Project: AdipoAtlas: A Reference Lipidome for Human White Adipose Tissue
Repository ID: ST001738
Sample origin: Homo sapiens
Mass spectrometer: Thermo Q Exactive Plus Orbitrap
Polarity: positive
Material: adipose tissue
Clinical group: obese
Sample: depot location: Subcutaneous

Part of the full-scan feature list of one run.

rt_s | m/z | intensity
49 | 316.238 | 9.4e5
49 | 370.307 | 8.2e5
49 | 382.205 | 7.8e5
49 | 196.154 | 7.3e5
49 | 612.505 | 6.4e5
49 | 504.441 | 6.4e5
49 | 356.264 | 5.6e5
49 | 284.237 | 5.5e5
49 | 257.222 | 5.2e5
49 | 311.258 | 4.7e5
49 | 424.255 | 4.1e5
50 | 270.191 | 2.6e6
50 | 249.065 | 2.2e6
50 | 642.479 | 2.0e6
50 | 380.210 | 1.9e6
50 | 556.304 | 1.9e6
50 | 584.474 | 1.9e6
50 | 339.289 | 1.8e6
50 | 650.378 | 1.6e6
50 | 253.165 | 1.6e6
50 | 181.072 | 1.5e6
50 | 824.581 | 1.1e6
50 | 543.430 | 1.1e6
50 | 743.498 | 9.9e5
50 | 822.564 | 8.7e5
50 | 361.274 | 8.0e5
50 | 670.510 | 7.8e5
50 | 255.207 | 7.4e5
50 | 357.231 | 7.0e5
50 | 340.260 | 6.6e5
50 | 694.404 | 6.4e5
50 | 664.660 | 5.6e5
50 | 301.216 | 4.0e5
50 | 275.147 | 3.4e5
51 | 813.575 | 7.6e5
51 | 796.549 | 1.5e6
51 | 337.167 | 6.5e5
51 | 169.126 | 6.3e5
51 | 537.260 | 6.1e5
51 | 642.515 | 5.5e5
51 | 371.291 | 4.5e5
51 | 221.092 | 4.5e5
52 | 279.144 | 1.4e6
52 | 574.314 | 9.2e5
52 | 183.102 | 9.2e5
52 | 337.274 | 6.3e5
52 | 296.170 | 5.5e5
52 | 277.216 | 5.4e5
52 | 534.320 | 5.2e5
52 | 298.246 | 4.9e5
52 | 189.123 | 4.7e5
52 | 248.678 | 4.6e5
52 | 456.244 | 4.5e5
52 | 219.109 | 4.5e5
52 | 235.118 | 4.2e5
52 | 219.126 | 3.7e5
52 | 182.118 | 3.3e5
52 | 528.411 | 2.6e6
52 | 177.112 | 2.3e6
52 | 395.220 | 9.0e5
52 | 656.531 | 5.2e5
52 | 774.565 | 5.1e5
52 | 445.392 | 3.5e5
52 | 284.258 | 3.1e5
53 | 217.121 | 2.5e6
53 | 400.254 | 8.4e5
53 | 770.526 | 8.3e5
53 | 331.259 | 6.2e5
53 | 342.081 | 5.6e5
53 | 228.121 | 4.0e5
53 | 307.227 | 3.7e5
53 | 218.108 | 2.7e6
53 | 686.505 | 2.0e6
53 | 233.079 | 1.8e6
53 | 386.239 | 1.4e6
53 | 153.114 | 1.2e6
53 | 342.254 | 1.1e6
53 | 195.119 | 9.8e5
53 | 620.437 | 9.6e5
53 | 233.150 | 8.0e5
53 | 714.536 | 7.0e5
53 | 684.562 | 4.2e5
53 | 179.107 | 4.1e5
53 | 171.102 | 3.9e5
53 | 196.170 | 3.8e5
53 | 217.155 | 3.7e5
53 | 280.235 | 3.6e5
54 | 586.453 | 2.4e6
54 | 742.495 | 2.3e6
54 | 293.091 | 1.8e6
54 | 572.437 | 1.8e6
54 | 349.214 | 1.6e6
54 | 299.258 | 1.5e6
54 | 288.150 | 1.2e6
54 | 628.499 | 9.5e5
54 | 230.212 | 8.2e5
54 | 240.111 | 6.5e5
54 | 345.152 | 5.9e5
54 | 178.109 | 5.2e5
54 | 377.178 | 4.0e5
54 | 815.556 | 4.0e5
54 | 203.139 | 3.8e5
54 | 188.165 | 3.6e5
54 | 452.322 | 3.6e5
54 | 295.191 | 8.6e5
54 | 192.125 | 6.2e5
54 | 518.406 | 5.2e5
54 | 500.270 | 4.0e5
54 | 197.154 | 3.5e5
55 | 176.982 | 3.9e5
56 | 323.170 | 1.8e6
56 | 270.218 | 7.2e5
56 | 325.238 | 6.3e5
56 | 322.186 | 3.2e5
56 | 157.122 | 2.6e5
56 | 445.284 | 2.3e5
56 | 153.066 | 2.4e6
56 | 225.133 | 6.4e5
56 | 728.588 | 3.3e5
57 | 284.207 | 2.3e6
57 | 271.227 | 9.3e5
57 | 664.463 | 5.8e5
57 | 233.112 | 5.7e5
57 | 573.441 | 5.5e5
57 | 506.457 | 3.9e5
57 | 350.206 | 3.4e5
57 | 268.176 | 2.5e6
57 | 279.232 | 1.8e6
57 | 730.531 | 1.8e6
57 | 297.243 | 1.7e6
57 | 630.479 | 1.6e6
57 | 277.105 | 1.3e6
57 | 616.463 | 1.3e6
57 | 314.217 | 1.1e6
57 | 337.117 | 9.3e5
57 | 444.280 | 9.3e5
57 | 159.008 | 9.2e5
57 | 430.265 | 8.7e5
57 | 814.552 | 8.3e5
57 | 273.131 | 7.1e5
57 | 389.276 | 7.0e5
57 | 218.007 | 6.9e5
57 | 438.306 | 6.2e5
57 | 672.526 | 6.2e5
57 | 858.579 | 5.9e5
57 | 296.044 | 5.2e5
57 | 738.431 | 4.1e5
57 | 772.615 | 3.9e5
57 | 700.557 | 3.7e5
57 | 253.216 | 3.5e5
57 | 454.356 | 3.2e5
57 | 784.578 | 3.2e5
57 | 578.523 | 3.0e5
57 | 330.212 | 3.0e5
57 | 289.153 | 2.9e5
57 | 886.610 | 2.8e5
58 | 424.290 | 1.8e6
58 | 295.227 | 1.4e6
58 | 367.196 | 1.3e6
58 | 758.562 | 6.3e5
58 | 200.034 | 5.1e5
58 | 196.108 | 2.9e5
58 | 832.552 | 2.8e5
58 | 802.588 | 5.2e5
58 | 220.003 | 3.3e5
58 | 215.015 | 2.6e5
58 | 184.057 | 2.2e5
59 | 433.302 | 7.9e5
59 | 297.111 | 6.6e5
59 | 260.139 | 4.0e5
59 | 603.535 | 3.7e5
59 | 372.259 | 3.2e5
59 | 828.604 | 2.5e5
59 | 444.317 | 2.4e5
59 | 358.207 | 2.1e5
59 | 239.156 | 3.9e5
59 | 177.102 | 2.6e5
60 | 253.180 | 6.6e5
60 | 708.489 | 4.3e5
60 | 243.196 | 2.8e5
60 | 722.505 | 2.1e6
60 | 702.536 | 1.7e6
60 | 774.557 | 1.4e6
60 | 389.178 | 5.5e5
60 | 315.196 | 4.2e5
60 | 716.552 | 4.2e5
60 | 859.582 | 4.1e5
60 | 374.239 | 3.7e5
60 | 487.343 | 3.2e5
60 | 476.369 | 3.1e5
60 | 744.583 | 2.8e5
60 | 792.575 | 2.8e5
60 | 674.468 | 2.8e5
60 | 198.124 | 2.7e5
60 | 490.384 | 2.3e5
60 | 208.156 | 2.0e5
60 | 241.143 | 1.9e5
61 | 688.521 | 2.0e6
61 | 830.547 | 2.0e6
61 | 340.197 | 1.4e6
